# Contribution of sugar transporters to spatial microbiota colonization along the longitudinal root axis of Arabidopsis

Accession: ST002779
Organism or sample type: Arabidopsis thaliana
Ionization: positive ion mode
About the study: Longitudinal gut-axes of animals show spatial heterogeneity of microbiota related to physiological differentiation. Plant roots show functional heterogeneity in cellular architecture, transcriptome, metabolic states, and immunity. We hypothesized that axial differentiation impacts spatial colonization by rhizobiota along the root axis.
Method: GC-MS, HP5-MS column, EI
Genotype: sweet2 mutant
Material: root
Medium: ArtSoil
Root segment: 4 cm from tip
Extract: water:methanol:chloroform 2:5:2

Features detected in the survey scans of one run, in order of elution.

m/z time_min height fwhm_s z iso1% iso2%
193.0 12.50 4.6e3 2 - - -
457.0 12.50 3.8e3 2 1 43 -
383.0 12.50 3.8e3 2 1 38 -
386.9 12.50 3.7e3 2 - - -
87.0 12.50 2.3e3 3 - - -
459.0 12.50 2.0e3 2 1 47 23
245.1 12.51 8.4e3 2 1 25 23
231.1 12.51 3.2e3 2 1 26 -
243.1 12.55 3.0e3 2 - - -
204.1 12.55 2.6e3 2 - - -
217.1 12.56 4.0e3 3 - - -
307.1 12.63 4.1e3 2 1 30 17
275.1 12.63 2.5e3 2 - - -
245.1 12.65 6.0e3 3 - - -
171.0 12.66 2.5e3 3 - - -
149.0 12.67 1.3e4 3 1 15 8
204.1 12.67 9.1e3 2 - - -
118.1 12.67 8.9e3 2 - - -
72.1 12.67 7.5e3 2 - - -
244.0 12.67 5.0e3 2 - - -
129.0 12.67 4.8e3 3 - - -
61.0 12.67 3.0e3 3 - - -
205.1 12.67 2.9e3 4 - - -
86.0 12.67 2.5e3 2 - - -
119.0 12.67 2.3e3 3 - - -
90.1 12.67 2.3e3 2 - - -
199.0 12.67 2.2e3 3 - - -
158.0 12.67 2.1e3 2 - - -
213.1 12.67 1.7e4 2 - - -
115.0 12.67 1.3e4 2 - - -
215.1 12.67 1.2e4 2 - - -
130.0 12.67 1.2e4 3 - - -
333.1 12.67 1.2e4 2 1 31 -
348.2 12.67 1.2e4 2 1 32 15
114.1 12.67 9.5e3 2 - - -
216.1 12.67 9.3e3 2 - - -
203.0 12.67 8.3e3 2 - - -
128.0 12.67 8.0e3 2 - - -
172.0 12.67 6.8e3 2 - - -
214.1 12.67 6.1e3 2 - - -
144.0 12.67 5.8e3 2 - - -
146.1 12.67 5.8e3 3 - - -
316.1 12.67 5.2e3 2 1 35 19
102.0 12.67 5.1e3 2 - - -
101.0 12.67 4.7e3 2 - - -
84.0 12.67 4.3e3 2 - - -
174.0 12.67 4.2e3 2 - - -
125.0 12.67 3.3e3 2 - - -
98.0 12.67 3.2e3 2 - - -
229.1 12.67 2.8e3 2 - - -
242.0 12.67 2.7e3 2 - - -
230.1 12.67 2.4e3 2 - - -
154.0 12.67 2.3e3 2 - - -
206.1 12.67 2.1e3 2 - - -
170.0 12.67 2.1e3 2 - - -
262.0 12.67 2.1e3 2 - - -
217.1 12.67 1.3e4 4 - - -
243.1 12.67 1.2e4 2 - - -
103.0 12.67 1.0e4 3 - - -
305.1 12.67 4.8e3 2 1 35 -
169.0 12.67 4.7e3 2 - - -
246.1 12.67 4.1e3 2 - - -
191.1 12.67 4.0e3 3 - - -
335.1 12.67 3.7e3 2 - - -
173.0 12.67 2.6e3 2 - - -
70.0 12.67 2.4e3 3 - - -
135.0 12.67 2.3e3 3 - - -
363.1 12.67 2.1e3 2 1 36 -
221.0 12.68 3.6e3 6 - - -
336.1 12.68 2.7e3 2 - - -
271.1 12.68 6.2e3 1 1 29 21
408.2 12.68 2.9e3 2 - - -
451.1 12.69 2.1e3 2 1 31 19
174.1 12.75 4.1e3 2 - - -
197.0 12.79 2.5e3 3 - - -
205.1 12.82 4.0e3 3 - - -
189.0 12.82 6.5e3 2 1 24 -
117.0 12.82 5.1e3 3 - - -
277.1 12.82 3.4e3 2 - - -
307.1 12.83 1.5e4 2 1 34 16
160.0 12.83 2.7e3 2 - - -
233.1 12.83 2.3e3 2 - - -
303.1 12.83 4.2e3 2 1 33 21
191.0 12.83 2.5e3 4 - - -
139.0 12.83 2.4e3 3 - - -
187.1 12.83 4.8e3 2 1 21 -
169.1 12.83 4.7e3 2 - - -
138.0 12.83 2.3e3 1 - - -
416.1 12.83 2.1e3 1 - - -
204.1 12.84 4.9e3 3 - - -
90.0 12.86 3.6e3 2 - - -
229.1 12.86 2.9e3 2 - - -
156.1 12.86 1.5e4 2 - - -
155.1 12.86 1.2e4 2 - - -
84.0 12.86 4.5e3 2 - - -
158.0 12.86 2.9e3 2 - - -
243.1 12.86 4.8e3 2 - - -
83.0 12.86 4.4e3 2 - - -
220.1 12.88 2.4e3 3 - - -
224.0 12.90 3.0e3 2 - - -
